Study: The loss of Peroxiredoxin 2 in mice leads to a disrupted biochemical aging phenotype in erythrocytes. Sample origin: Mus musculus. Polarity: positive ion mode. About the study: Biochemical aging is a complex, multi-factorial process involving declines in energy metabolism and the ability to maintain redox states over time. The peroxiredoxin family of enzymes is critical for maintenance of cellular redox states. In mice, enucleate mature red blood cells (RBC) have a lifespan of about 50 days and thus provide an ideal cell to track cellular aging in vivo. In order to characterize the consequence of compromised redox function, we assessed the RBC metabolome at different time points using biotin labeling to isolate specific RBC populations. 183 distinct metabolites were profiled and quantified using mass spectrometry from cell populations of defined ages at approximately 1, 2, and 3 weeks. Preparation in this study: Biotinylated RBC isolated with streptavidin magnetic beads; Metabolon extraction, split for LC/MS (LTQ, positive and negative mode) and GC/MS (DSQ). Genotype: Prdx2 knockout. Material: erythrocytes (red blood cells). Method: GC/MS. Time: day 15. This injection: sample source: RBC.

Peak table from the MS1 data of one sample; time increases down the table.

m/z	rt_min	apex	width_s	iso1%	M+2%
219.8	3.72	1.1e5	1	-	-
204.5	3.72	9.5e4	1	-	-
95.3	3.72	8.1e4	2	-	-
187.3	3.72	9.8e4	2	-	-
96.0	3.74	9.4e4	5	-	-
280.2	3.74	6.4e4	1	-	-
51.2	3.76	6.9e4	3	-	-
81.1	3.76	6.3e4	2	-	-
105.1	3.77	1.0e5	2	-	-
103.0	3.77	7.8e4	2	-	-
93.0	3.78	7.5e4	4	-	-
193.1	3.79	1.4e5	3	-	-
205.9	3.79	7.7e4	4	-	-
249.2	3.79	6.7e4	2	-	-
207.9	3.82	7.2e4	2	-	-
170.1	3.82	1.3e5	1	-	-
116.0	3.83	1.8e5	1	-	-
158.3	3.83	8.6e4	1	-	-
249.1	3.83	7.0e4	3	-	-
189.1	3.84	6.4e4	3	-	-
120.9	3.84	6.1e4	2	-	-
130.9	3.84	7.7e4	2	-	-
117.2	3.85	8.0e4	2	-	-
169.8	3.85	9.1e4	3	-	-
149.2	3.85	8.6e4	4	-	-
142.2	3.86	1.3e5	1	-	-
146.3	3.86	1.1e5	5	-	-
148.7	3.86	8.4e4	2	-	-
66.1	3.86	1.3e5	3	-	-
156.3	3.86	6.5e4	2	-	-
206.3	3.87	1.4e5	3	-	-
71.3	3.87	2.2e5	2	-	-
78.1	3.87	2.0e5	1	-	-
208.1	3.87	1.8e5	4	-	-
169.0	3.87	1.7e5	1	-	-
198.1	3.87	1.3e5	2	-	-
55.2	3.87	1.0e5	2	-	-
170.2	3.87	8.1e4	3	-	-
187.4	3.87	6.5e4	3	-	-
70.1	3.88	2.2e5	1	-	-
